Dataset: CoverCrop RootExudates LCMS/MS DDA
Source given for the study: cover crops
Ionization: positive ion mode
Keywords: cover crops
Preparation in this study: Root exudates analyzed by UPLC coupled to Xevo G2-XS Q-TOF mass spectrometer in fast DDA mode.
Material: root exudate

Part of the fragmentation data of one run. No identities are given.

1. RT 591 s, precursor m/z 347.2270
251.1055:100 251.1160:97 307.2078:90 252.1141:47 137.1383:44 329.1553:40 347.2263:39 307.2204:22 252.1213:21 299.2360:18 105.0717:16 287.2580:16 234.1452:15 331.3202:14

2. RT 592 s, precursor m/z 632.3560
276.0985:100 523.2798:88 375.1838:84 583.3085:74 124.0754:62 517.3088:62 407.1862:60 431.0480:58 233.1853:56 275.1185:54 599.3118:54 271.1713:52 203.1369:50 592.3477:50

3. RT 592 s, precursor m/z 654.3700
347.1681:100 608.2661:65 133.0912:52 414.1508:47 312.1861:46 147.0842:45 467.4124:45 223.1430:39 253.0741:39 646.5749:39 494.8275:38 359.1280:32 371.1687:32 375.1855:32

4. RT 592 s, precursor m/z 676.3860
615.7123:100 633.4310:50 662.0535:50 262.1470:44 235.1816:42 636.9565:41 340.2253:35 147.1109:32 595.1884:31 288.2568:29 508.2447:29 492.2654:27 371.8123:26 411.7667:26

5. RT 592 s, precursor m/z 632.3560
407.1734:100 529.1907:95 446.3740:86 565.2921:73 515.2820:70 168.1078:63 517.6242:62 471.2287:56 597.5290:52 445.2000:49 169.0297:45 440.2477:41 589.4008:41 164.0100:40

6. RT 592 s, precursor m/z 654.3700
347.1708:100 253.1558:44 424.1132:39 467.2753:35 458.3456:34 611.2716:31 465.8912:25 574.2162:25 310.1733:23 207.0582:20 583.3061:19 89.0629:19 144.0714:19 111.0448:18

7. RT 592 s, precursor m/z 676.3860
436.8514:100 442.7592:74 451.1942:39 177.1115:35 632.4474:33 222.1452:32 327.2575:31 563.8107:30 349.0319:28 508.0959:28 522.2289:27 347.2357:24 474.2160:24 169.0333:24

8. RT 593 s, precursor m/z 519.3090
453.2903:100 309.9444:92 451.2465:64 267.1230:61 199.9766:59 502.3018:58 479.2432:56 438.1365:53 305.1576:48 396.7422:48 125.0616:45 372.1359:45 372.1761:45 338.1765:42

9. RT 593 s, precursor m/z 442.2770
357.1359:100 215.1442:96 273.1616:93 401.2123:89 233.0799:83 383.1453:78 319.2020:76 425.2473:76 321.1188:67 133.1037:54 297.2327:54 401.3384:54 344.2570:52 401.1645:50

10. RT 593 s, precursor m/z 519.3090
322.3655:100 482.5114:80 478.2610:48 500.9644:44 268.1154:41 435.2453:38 439.9898:35 424.2186:34 459.2927:32 433.3006:29 331.0770:27 459.7483:27 349.2171:25 427.3445:25

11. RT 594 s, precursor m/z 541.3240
500.2906:100 173.0870:98 439.2542:97 384.3679:86 264.2359:78 117.0878:64 233.1975:59 515.2886:47 121.0970:45 192.0198:45 383.1772:45 95.0922:44 315.1868:44 453.3725:44

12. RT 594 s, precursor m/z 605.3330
560.3266:100 90.0596:55 524.0868:50 345.2515:41 133.0834:40 503.3341:38 117.0928:36 407.2027:34 563.3578:34 465.3652:28 591.0004:28 596.9139:27 109.1063:26 446.2197:25

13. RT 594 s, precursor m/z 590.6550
522.2303:100 542.6737:98 156.1427:96 557.3179:96 493.3638:89 365.2297:82 463.3207:82 320.0871:78 508.3255:76 385.8682:64 463.8665:64 545.7651:62 89.0578:60 389.1425:60

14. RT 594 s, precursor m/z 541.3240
414.9641:100 173.1194:66 496.0982:51 316.1810:39 420.2470:35 484.1226:34 133.0856:32 520.2184:32 295.0913:31 341.2276:31 352.1513:29 416.2542:29 418.1760:29 483.3707:29

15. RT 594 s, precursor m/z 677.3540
133.0854:100 524.2840:96 233.1855:82 347.1687:78 559.2135:67 200.1009:60 380.2268:60 451.2248:60 479.2472:60 659.4474:60 493.7500:58 592.2050:58 209.2097:56 463.2661:56

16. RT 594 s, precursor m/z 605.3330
334.1323:100 508.3744:83 566.2354:70 133.0888:66 310.2584:51 328.2399:47 587.4108:45 165.1372:43 545.1116:43 189.1458:42 177.1169:41 603.4659:41 514.2717:39 572.8386:39

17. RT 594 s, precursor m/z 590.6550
576.6627:100 374.2236:82 562.6635:70 403.9408:64 177.0998:55 445.3279:50 551.2261:45 257.2130:44 439.2170:42 159.1253:41 325.2358:41 405.2893:39 491.2385:39 572.6420:39

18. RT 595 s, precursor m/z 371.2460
290.2829:100 55.0590:75 330.3203:71 315.7437:70 137.1339:65 169.1064:57 208.1443:49 290.2545:49 163.0472:46 232.0827:46 184.0878:44 264.1851:41 243.1881:40 153.0956:38

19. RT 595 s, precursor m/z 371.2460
331.2184:100 331.2099:60 175.0466:44 123.0949:39 249.0619:32 243.0607:27 105.0693:26 285.2628:24 227.1129:22 162.9801:21 119.0849:20 267.0118:20 325.2873:20 143.0790:19

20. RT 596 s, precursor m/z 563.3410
117.0965:100 441.8131:81 556.0322:81 305.0624:72 103.0449:62 360.2228:60 319.7961:58 463.2469:55

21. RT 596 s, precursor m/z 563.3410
140.0793:100 519.4165:97 316.7285:76 533.3143:76 419.1528:75 545.3322:65 441.7913:63 441.8161:62 259.1415:52 527.3104:52 522.1476:51

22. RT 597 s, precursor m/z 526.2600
121.0672:100 428.7370:80 371.1660:77 419.4381:76 508.4427:72 447.2903:66 428.2209:55 351.8426:50 309.6646:49 450.1278:45 160.0556:44 508.2624:44 516.9217:44 462.3240:41

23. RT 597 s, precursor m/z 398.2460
398.2498:100 60.0581:86 100.1157:84 299.1794:71 275.1129:70 255.0991:69 180.1498:66 59.0469:63 381.2455:61 316.2999:60 283.1723:55 128.1475:51 271.1988:48 109.0527:44

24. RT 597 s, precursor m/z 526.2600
324.1583:100

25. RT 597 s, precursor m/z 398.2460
314.1379:100 182.1305:47 359.2411:44 358.2469:41 173.1415:41 133.0941:40 253.2616:38 253.2507:36 140.0787:32 172.0419:32 117.0934:28 265.0480:28 147.1120:27 368.1958:27

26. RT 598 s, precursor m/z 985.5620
985.5526:100 631.8596:2 847.5704:2 968.8416:1 821.0476:1 978.1161:1 531.7332:1 652.9186:1 233.1771:1 636.8548:1 566.2673:1 650.1258:1 889.5250:1 890.5744:1

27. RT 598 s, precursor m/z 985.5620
985.5508:100 687.3405:3 961.5084:1 968.5824:1 969.4995:1 777.4315:1 908.4907:1 974.4977:1 949.1725:1 953.1588:1 863.0349:1 925.3419:1 981.2672:1 639.3589:1

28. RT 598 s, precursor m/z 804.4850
804.4895:100 133.0857:72 787.4652:71 177.1127:43 225.1275:25 683.4048:25 373.2191:21 221.1395:17 105.0717:17 269.1577:16 788.4767:14 374.2218:11 683.4385:8 684.4049:8

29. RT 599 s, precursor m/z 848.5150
848.5149:100 831.4955:48 133.0844:25 177.1143:22 832.4765:19 373.2187:19 832.5103:17 133.0920:15 89.0599:15 225.1289:9 727.4282:8 313.1808:7 131.0721:7 221.1462:7

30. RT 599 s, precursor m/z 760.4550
719.3372:100 720.3522:60 133.0860:55 639.3764:51 760.4588:48 373.2169:46 743.4393:36 177.1109:34 105.0710:28 225.1309:24 101.0639:19 720.3234:19 640.3771:16 89.0575:16

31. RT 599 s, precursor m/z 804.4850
804.4935:100 787.4631:62 683.3995:37 788.4698:30 133.0843:28 105.0731:22 133.0931:21 225.1252:18 373.2055:10 684.3997:9 373.2176:9 89.0599:9 684.4277:9 265.1646:9

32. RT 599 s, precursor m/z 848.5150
848.5153:100 133.0864:26 831.4784:18 177.1130:18 832.4829:14 831.5005:11 727.4312:9 832.5170:8 373.2079:7 373.2226:6 225.1249:5 89.0589:5 221.1405:4 265.1632:4

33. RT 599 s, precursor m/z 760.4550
719.3375:100 133.0879:36 720.3519:23 720.3224:19 177.1113:15 371.1711:12 639.4011:11 744.4434:11 743.4400:10 374.2314:9 105.0730:9 221.1457:9 209.1280:9 373.2185:9

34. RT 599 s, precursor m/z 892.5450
892.5414:100 875.5208:29 876.5192:15 133.0865:13 373.2188:6 177.1118:5 771.4443:5 374.2214:4 771.4752:3 131.0693:3 225.1236:3 441.2744:3 89.0598:2 221.1318:2

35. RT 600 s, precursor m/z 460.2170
419.2252:100 390.1775:12 420.2103:9 324.3322:7 301.2186:6 320.2326:6 301.1652:5 210.1221:5 126.0661:5 148.1236:5 335.2741:5 271.1498:5 105.0743:4 262.0966:4

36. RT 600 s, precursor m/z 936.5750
936.5702:100 919.5383:10 920.5479:7 373.2189:6 919.5734:5 133.0849:4 177.1132:4 921.5599:2 133.0917:2 89.0615:2 265.1635:2 374.2174:2 815.4902:1 105.0696:1

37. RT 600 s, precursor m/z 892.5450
892.5410:100 875.5170:26 133.0873:14 876.5260:13 177.1163:9 771.4552:8 373.2158:5 89.0601:4 772.4760:4 225.1288:4 374.2239:3 265.1612:3 353.2303:3 101.0613:3

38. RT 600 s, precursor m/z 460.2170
419.2197:100 419.2354:39 390.1955:13 333.1536:12 105.0765:9 387.1664:8 420.1803:8 204.0857:7 391.1847:7 403.1136:7 308.1725:7 420.2127:7 358.1624:7 160.0631:6

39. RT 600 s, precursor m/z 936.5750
936.5701:100 919.5506:22 920.5612:8 373.2119:4 133.0846:3 221.1410:3 251.1463:2 177.1116:2 309.1862:2 353.2180:2 921.0533:2 131.0694:2 133.0931:2 89.0622:2

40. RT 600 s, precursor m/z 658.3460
227.2051:100 227.2173:78 227.1958:67

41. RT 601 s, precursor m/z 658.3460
227.2016:100

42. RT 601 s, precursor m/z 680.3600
680.3722:100

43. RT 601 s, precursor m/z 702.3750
702.3853:100 227.2049:4 133.0869:1 228.2029:1 227.1919:1 371.1664:1 177.1062:1

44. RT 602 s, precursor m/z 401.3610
319.3154:100 237.2345:65 320.3186:47 333.2095:7 273.2646:6 151.1012:5 361.1562:4 238.2356:4 383.3390:4 291.6871:4 275.2476:3

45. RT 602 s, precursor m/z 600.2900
133.0887:100 600.2968:55 105.0747:31 225.1358:28 167.1839:24 105.0690:23 177.1140:22 591.3252:21 339.2014:18 228.2101:18 571.3151:17 210.0907:16 164.0399:15 569.3177:14

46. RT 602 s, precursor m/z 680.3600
133.0854:100

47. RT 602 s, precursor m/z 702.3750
227.2026:100 228.1972:8 177.1151:8 228.2131:5 359.2833:5 547.3669:4 133.0834:4 271.2231:4

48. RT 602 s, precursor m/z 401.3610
319.3114:100 237.2321:55 237.2446:21 319.3289:21 320.3149:20 361.2365:20 238.2385:15 119.0869:12 383.3158:11 323.0313:10 289.7029:9 188.0400:8 143.0867:8 245.1396:8

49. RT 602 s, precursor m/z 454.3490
372.1669:100 133.0865:74 89.0602:51 373.1613:24 373.1464:17 85.1025:15 373.1788:14 371.1764:13 177.1130:13 201.1738:12 283.1826:7 371.1559:7 413.2633:6 283.1244:6

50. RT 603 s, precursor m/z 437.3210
89.0616:100 356.2019:29 118.0993:23 309.1787:18 371.1786:17 71.0852:16 310.2199:15 57.0735:15 133.0932:13 81.0730:12 177.1171:12 177.1717:12 381.1634:11 355.1895:11

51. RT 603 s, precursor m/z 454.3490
372.1646:100 133.0867:57 89.0593:53 373.1611:38 371.1674:37 372.1827:32 283.1708:20 373.1762:18 133.0944:17 373.1490:10 200.2099:10 155.1791:8 200.1977:7 418.3253:6

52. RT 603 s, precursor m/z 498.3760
133.0866:100 89.0600:75 177.1129:20 89.0676:14 155.1814:11 177.1229:11 243.2307:10 481.3724:7 117.0885:7 327.2004:6 87.0445:6 239.1535:6 365.3353:5 134.0889:5

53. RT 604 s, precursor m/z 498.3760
133.0861:100 89.0603:85 177.1130:44 85.1008:14 117.0886:11 155.1794:10 327.2047:9 481.3726:9 287.2527:7 134.0891:6 457.3406:6 481.3924:5 283.1797:5 221.1361:4

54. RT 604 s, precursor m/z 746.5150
227.2006:100 746.5250:11 228.2052:11 133.0853:8 729.5056:4 359.2782:4 89.0630:3 730.5179:2 729.4852:2 271.2230:1 177.1181:1 730.4921:1 221.1389:1 573.7803:1

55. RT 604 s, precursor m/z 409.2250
369.1724:100 323.2190:25 392.2932:17 227.1979:13 219.1779:11 368.1983:11 328.2375:10 130.0929:10 163.1512:10 227.2125:10 364.3055:10 261.0367:9 281.1115:9 296.2137:9

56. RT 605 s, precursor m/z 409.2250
369.1711:100 227.1996:95 369.1888:37 391.2242:25 155.0884:24 282.1615:22 142.9370:20 276.1682:19 254.1742:16 105.0685:15 365.1509:13 269.1538:13 299.2100:13 359.2971:13

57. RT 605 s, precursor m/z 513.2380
457.1960:100 391.2031:51 456.1985:50 458.2047:44 401.1378:42 457.2192:42 133.0833:39 133.0952:39 134.0873:35 371.1794:31 390.1981:28 348.8141:28 452.3473:28 261.1388:26

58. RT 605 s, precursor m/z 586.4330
133.0859:100 89.0587:42 89.0665:15 243.2362:14 177.1170:13 177.1084:11 415.2586:11 199.2023:11 221.1378:10 71.0855:9 569.4223:9 287.2577:8 117.0901:8 85.1019:7

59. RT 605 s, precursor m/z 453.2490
371.1624:100 372.1667:19 372.1920:2 228.1096:1 198.0800:1

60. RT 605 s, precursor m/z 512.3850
133.0858:100 177.1126:31 89.0637:27 89.0573:24 327.2046:15 213.2242:12 85.1013:10 71.0883:9 495.2695:9 495.3861:9 390.2003:8 371.2260:8 169.2032:8 477.3364:8

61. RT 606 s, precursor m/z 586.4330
133.0865:100 89.0600:36 177.1139:25 243.2308:13 155.1783:12 569.4175:10 85.1045:10 287.2609:9 221.1420:8 200.2098:6 199.2095:6 134.0918:5 244.2363:5 569.4579:5

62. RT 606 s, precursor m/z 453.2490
371.1639:100 372.1684:13

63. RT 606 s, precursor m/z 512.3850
133.0874:100 89.0586:47 89.0638:36 177.1127:36 495.3975:24 371.1640:21 217.0957:19 327.2050:18 151.1039:16 239.1548:15 117.0869:14 495.3773:13 457.2025:11 194.0919:10

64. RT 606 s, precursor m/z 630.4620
133.0854:100 89.0607:85 177.1184:58 177.1105:47 117.0926:29 613.4565:26 243.2374:23 219.1275:16 85.1032:15 155.1812:14 613.4886:13 416.2777:13 199.2026:13 614.4590:12

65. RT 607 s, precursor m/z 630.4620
133.0862:100 177.1117:31 89.0586:22 613.4587:22 243.2310:18 199.2042:14 221.1424:11 89.0663:11 177.1198:11 85.1014:11 131.0696:11 630.4711:10 117.0906:10 459.2713:8

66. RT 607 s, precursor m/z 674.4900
133.0854:100 177.1129:53 243.2390:36 89.0662:28 89.0583:25 199.2056:21 243.2272:19 177.1217:19 117.0934:17 657.4854:17 161.1184:15 221.1408:13 658.4752:12 503.3107:10

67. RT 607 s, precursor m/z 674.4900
133.0859:100 89.0587:55 243.2306:50 657.4796:42 177.1156:37 117.0925:25 674.4907:24 633.4042:23 221.1426:20 199.2057:17 89.0662:17 221.1328:16 287.2557:15 658.4822:12

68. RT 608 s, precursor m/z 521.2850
363.1585:100 349.1780:97 381.2052:67 307.1647:64 413.2343:63 381.2302:57 363.2068:53 377.1699:51 462.3018:46 339.2047:44 313.1635:41 317.1553:41 353.2109:41 367.1870:41

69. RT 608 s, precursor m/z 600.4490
133.0871:100 133.0935:32 583.4373:23 89.0580:21 415.2496:20 89.0646:17 371.1655:15 415.2640:13 224.2265:11 177.1183:11 226.0835:11 229.1413:11 221.1341:10 327.1990:10

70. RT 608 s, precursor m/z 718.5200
133.0857:100 371.1663:82 718.5294:74 701.5095:67 243.2401:41 371.1515:32 177.1128:30 199.2054:29 89.0654:23 702.4980:18 367.3836:17 677.3958:17 87.0497:15 134.0899:14

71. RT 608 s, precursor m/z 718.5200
371.1607:100 371.1721:38 177.1129:37 89.0610:33 718.5260:28 117.0946:20 133.0842:17 133.0932:15 133.0991:14 536.2965:11 701.4982:11 503.3128:9 131.0785:9 547.3396:8

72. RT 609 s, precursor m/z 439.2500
216.1229:100 286.1002:88 142.9450:62 371.1749:62 134.0458:61 328.2472:60 217.1658:47 329.3209:46 172.9934:41 253.1125:41 395.2001:41 321.1845:38 322.2470:38 179.0725:36

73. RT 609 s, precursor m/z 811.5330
811.5369:100 381.2321:1 656.8225:1 639.3148:1 808.4809:1 431.7862:1 747.9009:1 639.2958:1 762.9865:1 463.2932:1 463.1630:1 768.8033:1 248.2154:1 500.5130:1

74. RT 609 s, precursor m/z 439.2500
216.1194:100 114.9684:67 439.2437:47 371.1665:45 328.2437:41 286.1075:37 296.1567:36 326.1847:33 294.1866:31 372.9312:28 358.2527:28 234.8188:27 398.2793:25 357.6530:25

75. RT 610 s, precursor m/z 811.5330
811.5402:100 731.2909:3 649.3865:2 667.2695:2 387.7709:2 753.2722:2 261.2402:1 406.2310:1 794.5642:1 133.0867:1 771.2945:1 293.2406:1 772.4150:1 186.0298:1

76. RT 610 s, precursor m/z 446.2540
95.0915:100 151.0780:68 342.0260:66 194.1261:45 401.2519:43 406.2816:43 120.9704:39 277.2335:39 318.2278:38 223.1308:35 238.1659:35 221.1163:34 303.2496:32 406.2610:31

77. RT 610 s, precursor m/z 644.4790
177.1120:100 133.0841:89 133.0921:44 627.4734:40 301.2825:39 89.0630:16 221.1366:15 89.0578:15 296.1552:15 131.1125:14 85.1042:14 117.0893:14 113.1358:11 165.0204:11

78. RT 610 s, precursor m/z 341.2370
324.1160:100 301.0783:87 151.0641:70 326.1865:56 137.0597:52 173.1240:52 259.1996:48 283.0628:43 154.9635:41 207.1189:39 300.2308:39 237.1177:37 242.1805:37 323.1288:37

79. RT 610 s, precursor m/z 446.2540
446.2567:100 319.1781:51 410.2988:45 205.1336:42 219.1664:38 205.0122:35 365.6574:35 229.0966:31 318.0763:31 133.0914:30 428.3051:30 256.1791:29 337.1803:29 177.1687:28

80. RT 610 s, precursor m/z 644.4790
133.0862:100 177.1149:71 89.0629:38 644.4796:18 205.1432:13 221.1393:13 459.2851:11 627.4723:10 169.1942:10 627.4525:10 99.1172:9 467.2054:9 222.1400:8 628.4675:7

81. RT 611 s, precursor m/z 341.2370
300.2288:100 191.0728:48 147.1145:42 336.8738:41 125.1371:37 221.0911:36 301.0989:36 137.1017:32 187.1103:32 259.1872:32 173.0022:30 216.9661:30 285.2564:30 301.0675:27

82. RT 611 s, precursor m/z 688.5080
133.0858:100 688.5165:56 671.4946:45 89.0676:28 177.1105:22 257.2431:19 672.5171:15 265.1700:15 467.2903:15 131.0678:14 111.1306:13 205.1513:13 89.0574:12 221.1323:12

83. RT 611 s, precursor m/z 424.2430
89.0624:100 384.2264:55 280.1557:39 337.2090:38 285.1288:37 314.2503:36 325.8498:31 244.9207:28 291.0978:28 295.1837:28 354.3275:28 121.1018:27 141.1296:27 384.2445:27

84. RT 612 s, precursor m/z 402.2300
147.1186:100 293.1004:83 321.3264:83 250.0923:57 126.0891:54 318.1358:54 361.1959:52 151.1460:48 245.0843:46 373.1702:46 91.0522:43 102.0684:43 133.0845:43 280.2173:43

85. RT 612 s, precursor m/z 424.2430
279.1697:100 337.2041:81 383.2181:78 239.1454:74 424.2477:54 349.2996:53 342.2118:51 406.3960:44 189.0522:43 209.1083:43 226.0606:41 313.1834:41 241.1856:37 337.2168:37

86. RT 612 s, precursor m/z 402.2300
361.2047:100 338.2635:63 85.0813:58 287.1672:51 386.1820:51 189.1646:49 361.2857:46 119.0828:45 328.1824:42 302.7850:40 136.1214:38 342.3174:38 174.8886:37 283.2689:37

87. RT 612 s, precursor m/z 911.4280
467.2046:100 911.4243:82 468.2083:16 652.3023:4 661.3370:1 433.2414:1 645.2454:1 880.6590:1

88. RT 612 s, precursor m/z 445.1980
202.9685:100 202.9577:96 165.1736:73 427.7248:73 159.1217:64 409.2560:56 363.2280:52 364.0469:50 220.9743:41 266.1793:36 382.1930:36 404.2137:34 108.0810:33 220.9822:30

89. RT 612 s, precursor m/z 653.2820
653.2873:100 483.1877:9 610.0309:4 591.4610:4 404.1858:3 478.2588:3 373.1655:3 329.2076:3 457.2929:3 568.6688:3 594.8813:3 619.4237:3 143.0950:3 555.1937:3

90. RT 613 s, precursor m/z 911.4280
467.2065:100 911.4243:77 468.2118:8 468.2005:4 355.0813:1

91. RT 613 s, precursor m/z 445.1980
202.9640:100 220.9705:34 203.9801:32 216.0712:17 404.2989:16 235.1357:16 361.1700:16 85.1063:16 303.1165:15 362.2841:15 428.3876:15 299.0717:12 363.1636:12 177.1264:11
